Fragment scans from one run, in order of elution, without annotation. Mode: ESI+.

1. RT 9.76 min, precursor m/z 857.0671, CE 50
|m/z|I|
|:---|:---|
|724.786|221|
|443.322|225|
|402.179|207|
|261.088|999|

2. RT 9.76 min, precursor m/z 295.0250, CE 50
|m/z|I|
|:---|:---|
|295.025|999|
|293.010|91|
|246.837|77|
|234.967|103|
|182.100|70|
|171.008|107|
|164.806|77|

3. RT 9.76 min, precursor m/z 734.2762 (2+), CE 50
|m/z|I|
|:---|:---|
|1015.810|116|
|875.374|109|
|517.155|149|
|516.154|214|
|515.152|447|
|466.413|103|
|431.331|108|
|277.053|549|
|240.109|111|
|239.106|999|
|231.924|112|

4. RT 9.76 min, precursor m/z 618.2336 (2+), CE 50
|m/z|I|
|:---|:---|
|696.894|500|
|355.964|373|
|262.722|410|
|261.088|999|

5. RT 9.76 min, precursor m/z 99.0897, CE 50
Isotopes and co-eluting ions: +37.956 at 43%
|m/z|I|
|:---|:---|
|88.614|863|
|57.030|952|
|50.745|759|
|50.183|999|

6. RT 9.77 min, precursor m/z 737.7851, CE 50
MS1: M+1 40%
|m/z|I|
|:---|:---|
|262.091|57|
|261.088|999|
|157.133|41|

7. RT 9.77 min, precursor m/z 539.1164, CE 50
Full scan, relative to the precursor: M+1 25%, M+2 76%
|m/z|I|
|:---|:---|
|539.120|92|
|301.058|73|
|301.019|999|
|299.005|123|
|270.972|93|
|240.199|50|
|128.094|79|
|87.922|43|

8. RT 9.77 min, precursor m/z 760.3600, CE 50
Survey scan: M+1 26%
|m/z|I|
|:---|:---|
|662.970|111|
|614.966|111|
|428.230|103|
|373.756|110|
|307.696|96|
|284.073|614|
|283.070|999|
|261.089|164|
|239.107|488|
|207.831|106|
|156.815|109|

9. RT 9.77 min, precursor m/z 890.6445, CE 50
|m/z|I|
|:---|:---|
|608.519|860|
|164.689|784|
|99.359|999|

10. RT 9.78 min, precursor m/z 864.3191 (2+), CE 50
|m/z|I|
|:---|:---|
|590.477|175|
|279.060|187|
|277.062|391|
|261.087|999|
|228.426|226|
|227.464|216|
|150.663|195|

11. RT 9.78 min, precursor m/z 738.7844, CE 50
|m/z|I|
|:---|:---|
|263.084|131|
|262.091|352|
|261.088|999|
|157.134|43|

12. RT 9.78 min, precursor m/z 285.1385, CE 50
|m/z|I|
|:---|:---|
|241.102|999|
|240.108|900|
|239.107|197|
|131.118|243|
|52.981|123|

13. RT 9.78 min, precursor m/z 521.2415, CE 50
|m/z|I|
|:---|:---|
|407.756|57|
|283.106|86|
|283.070|999|
|261.088|60|

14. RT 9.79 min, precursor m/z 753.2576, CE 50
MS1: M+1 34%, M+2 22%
|m/z|I|
|:---|:---|
|515.151|144|
|318.079|36|
|295.064|45|
|277.061|999|

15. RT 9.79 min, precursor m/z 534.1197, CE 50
|m/z|I|
|:---|:---|
|534.126|79|
|337.051|61|
|296.024|999|
|295.025|232|
|294.009|39|

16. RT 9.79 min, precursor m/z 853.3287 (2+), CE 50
|m/z|I|
|:---|:---|
|1130.984|829|
|492.160|750|
|363.542|707|
|338.764|815|
|314.912|707|
|307.733|885|
|277.060|747|
|239.106|999|
|199.442|683|

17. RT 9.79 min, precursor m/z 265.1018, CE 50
|m/z|I|
|:---|:---|
|247.092|999|
|218.686|73|
|179.385|71|
|114.073|103|
|99.581|78|
|93.078|73|
|75.430|79|

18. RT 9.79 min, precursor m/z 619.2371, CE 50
|m/z|I|
|:---|:---|
|470.931|840|
|229.399|999|
|99.220|909|
|88.381|883|

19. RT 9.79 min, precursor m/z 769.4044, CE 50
|m/z|I|
|:---|:---|
|459.747|999|
|427.339|923|
|193.127|987|

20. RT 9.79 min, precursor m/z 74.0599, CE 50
|m/z|I|
|:---|:---|
|74.060|84|
|46.065|999|

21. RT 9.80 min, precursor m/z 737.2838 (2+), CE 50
|m/z|I|
|:---|:---|
|261.088|999|

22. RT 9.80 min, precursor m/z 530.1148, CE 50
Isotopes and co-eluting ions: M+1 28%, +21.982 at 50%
|m/z|I|
|:---|:---|
|318.873|285|
|293.021|376|
|292.026|999|
|262.008|888|
|251.985|337|
|228.155|240|
|157.134|476|
|73.071|288|

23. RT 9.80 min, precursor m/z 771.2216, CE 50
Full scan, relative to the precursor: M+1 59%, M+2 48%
|m/z|I|
|:---|:---|
|539.276|322|
|295.025|999|
|232.986|266|
|172.650|282|
|172.276|245|
|128.452|244|
|82.361|235|

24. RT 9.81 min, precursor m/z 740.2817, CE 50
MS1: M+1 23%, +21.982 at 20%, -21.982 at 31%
|m/z|I|
|:---|:---|
|365.743|353|
|263.085|722|
|262.093|827|
|261.088|999|
|111.115|334|
|87.983|337|

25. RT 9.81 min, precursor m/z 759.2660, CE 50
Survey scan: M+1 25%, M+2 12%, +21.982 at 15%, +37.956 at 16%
|m/z|I|
|:---|:---|
|283.070|999|
|261.088|92|

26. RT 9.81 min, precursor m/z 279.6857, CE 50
|m/z|I|
|:---|:---|
|206.152|999|
|90.093|262|
|84.081|681|
|66.035|319|
|58.065|617|

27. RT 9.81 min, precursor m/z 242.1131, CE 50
|m/z|I|
|:---|:---|
|154.033|357|
|132.122|999|
|131.119|371|
|89.996|342|
|88.076|346|

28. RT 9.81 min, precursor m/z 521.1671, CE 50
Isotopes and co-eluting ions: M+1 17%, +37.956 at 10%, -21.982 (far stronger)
|m/z|I|
|:---|:---|
|379.952|46|
|363.273|44|
|283.070|999|
|84.896|45|

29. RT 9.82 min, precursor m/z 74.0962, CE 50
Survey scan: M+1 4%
|m/z|I|
|:---|:---|
|74.096|999|
|46.065|118|

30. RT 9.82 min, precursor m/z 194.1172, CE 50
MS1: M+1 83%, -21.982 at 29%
|m/z|I|
|:---|:---|
|194.117|457|
|135.044|999|
|107.049|242|
|58.065|299|

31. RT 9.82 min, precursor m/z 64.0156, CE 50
|m/z|I|
|:---|:---|
|54.177|893|
|53.040|890|
|51.752|999|
|48.343|864|
|42.856|788|

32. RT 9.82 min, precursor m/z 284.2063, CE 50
|m/z|I|
|:---|:---|
|240.109|385|
|239.106|999|
|131.118|150|

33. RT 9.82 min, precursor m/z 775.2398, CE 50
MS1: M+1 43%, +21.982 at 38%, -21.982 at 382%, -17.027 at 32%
|m/z|I|
|:---|:---|
|299.043|999|
|216.689|679|
|206.589|660|

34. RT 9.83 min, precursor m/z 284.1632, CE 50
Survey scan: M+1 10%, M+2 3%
|m/z|I|
|:---|:---|
|240.108|471|
|239.106|999|
|131.118|136|
|100.997|86|

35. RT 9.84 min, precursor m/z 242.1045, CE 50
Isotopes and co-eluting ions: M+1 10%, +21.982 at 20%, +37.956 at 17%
|m/z|I|
|:---|:---|
|242.107|999|
|182.609|273|
|135.637|294|
|131.113|266|
|120.460|304|
|116.118|266|
|106.220|327|
|71.733|256|

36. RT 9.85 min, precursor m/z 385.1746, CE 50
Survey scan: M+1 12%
|m/z|I|
|:---|:---|
|269.724|786|
|239.106|999|
|148.292|730|
|73.431|844|
|64.415|783|
|52.350|758|
|51.209|726|
|50.842|708|

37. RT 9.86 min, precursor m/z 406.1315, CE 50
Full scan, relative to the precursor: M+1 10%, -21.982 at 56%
|m/z|I|
|:---|:---|
|406.133|999|
|334.652|324|
|102.605|307|
|68.611|306|
|57.302|295|

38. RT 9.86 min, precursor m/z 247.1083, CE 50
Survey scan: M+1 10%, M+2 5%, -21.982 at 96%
|m/z|I|
|:---|:---|
|247.111|722|
|144.993|999|
|126.045|665|
|122.048|734|
|81.088|709|

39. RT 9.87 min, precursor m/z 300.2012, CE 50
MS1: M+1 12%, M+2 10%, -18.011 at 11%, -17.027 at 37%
|m/z|I|
|:---|:---|
|269.277|728|
|184.852|999|
|181.835|895|
|122.938|793|
|87.081|836|
|63.003|854|

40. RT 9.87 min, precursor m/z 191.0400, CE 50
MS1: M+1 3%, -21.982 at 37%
|m/z|I|
|:---|:---|
|191.040|999|
|117.973|276|
|97.103|357|
|77.088|267|

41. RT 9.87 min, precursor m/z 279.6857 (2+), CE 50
|m/z|I|
|:---|:---|
|332.763|191|
|310.035|213|
|279.686|999|
|270.502|195|
|228.432|238|
|206.153|330|
|153.772|190|
|106.758|189|
|84.080|239|
|69.903|177|
|69.093|201|
|67.013|210|
|65.024|212|

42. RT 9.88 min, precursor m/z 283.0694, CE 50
|m/z|I|
|:---|:---|
|283.071|427|
|239.105|999|
|112.128|136|
|89.060|138|
|52.047|130|

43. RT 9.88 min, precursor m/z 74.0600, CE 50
|m/z|I|
|:---|:---|
|74.060|61|
|46.065|999|

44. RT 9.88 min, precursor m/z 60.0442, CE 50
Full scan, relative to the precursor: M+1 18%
|m/z|I|
|:---|:---|
|60.044|999|
|43.018|398|
|42.034|31|

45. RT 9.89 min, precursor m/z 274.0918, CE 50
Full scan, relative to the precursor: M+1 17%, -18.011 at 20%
|m/z|I|
|:---|:---|
|189.286|932|
|166.733|958|
|87.524|877|
|84.548|783|
|73.529|963|
|56.125|999|
|54.014|853|

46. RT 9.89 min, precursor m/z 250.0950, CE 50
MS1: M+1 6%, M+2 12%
|m/z|I|
|:---|:---|
|250.098|999|
|191.083|994|
|142.869|915|
|78.910|888|

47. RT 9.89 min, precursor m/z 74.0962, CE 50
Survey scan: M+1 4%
|m/z|I|
|:---|:---|
|74.096|999|
|46.065|117|

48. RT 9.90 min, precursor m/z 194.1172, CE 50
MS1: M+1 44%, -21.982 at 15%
|m/z|I|
|:---|:---|
|194.117|398|
|135.044|999|
|107.049|221|
|58.065|249|
|52.028|52|

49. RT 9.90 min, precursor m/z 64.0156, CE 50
|m/z|I|
|:---|:---|
|60.043|939|
|53.762|999|
|52.434|848|
|50.541|836|
|46.760|891|
|43.091|959|
|41.968|894|

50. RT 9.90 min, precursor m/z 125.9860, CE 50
|m/z|I|
|:---|:---|
|113.518|230|
|108.044|999|

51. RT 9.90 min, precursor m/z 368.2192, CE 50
|m/z|I|
|:---|:---|
|287.678|999|
|131.083|972|
|57.805|950|
|50.274|939|

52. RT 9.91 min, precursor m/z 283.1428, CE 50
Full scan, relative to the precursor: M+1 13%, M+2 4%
|m/z|I|
|:---|:---|
|260.306|147|
|239.106|999|
|235.011|153|
|179.115|169|
|89.060|284|
|83.002|155|

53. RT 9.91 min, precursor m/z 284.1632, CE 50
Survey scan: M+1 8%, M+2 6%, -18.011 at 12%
|m/z|I|
|:---|:---|
|278.364|880|
|182.410|900|
|173.177|894|
|160.580|899|
|53.758|999|
|52.442|799|

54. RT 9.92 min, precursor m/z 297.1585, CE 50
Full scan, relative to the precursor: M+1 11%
|m/z|I|
|:---|:---|
|140.309|447|
|119.469|412|
|59.060|999|
|54.327|393|
|51.824|352|
|51.608|355|

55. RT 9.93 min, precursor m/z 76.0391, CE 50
|m/z|I|
|:---|:---|
|76.039|999|
|47.929|408|
|40.026|345|

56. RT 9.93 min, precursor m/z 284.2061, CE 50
|m/z|I|
|:---|:---|
|239.106|999|
|147.206|595|
|96.244|547|
|63.886|599|

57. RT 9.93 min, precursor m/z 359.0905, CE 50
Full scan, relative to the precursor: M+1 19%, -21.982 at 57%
|m/z|I|
|:---|:---|
|299.215|118|
|285.120|114|
|191.040|999|
|109.903|94|
|97.097|100|

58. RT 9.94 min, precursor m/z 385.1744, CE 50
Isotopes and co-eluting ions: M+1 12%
|m/z|I|
|:---|:---|
|239.107|999|
|139.984|211|
|69.408|235|
|58.015|218|

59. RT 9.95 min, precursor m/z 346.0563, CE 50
|m/z|I|
|:---|:---|
|128.987|999|
|111.287|347|
|83.507|291|
|77.867|315|
|57.587|304|

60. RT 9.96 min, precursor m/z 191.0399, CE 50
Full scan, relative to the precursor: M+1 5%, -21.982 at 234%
|m/z|I|
|:---|:---|
|191.040|999|
|173.030|264|
|126.452|109|
|82.347|109|
|55.420|100|
|44.184|108|

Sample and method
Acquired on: Thermo Orbitrap Exploris 240
Sample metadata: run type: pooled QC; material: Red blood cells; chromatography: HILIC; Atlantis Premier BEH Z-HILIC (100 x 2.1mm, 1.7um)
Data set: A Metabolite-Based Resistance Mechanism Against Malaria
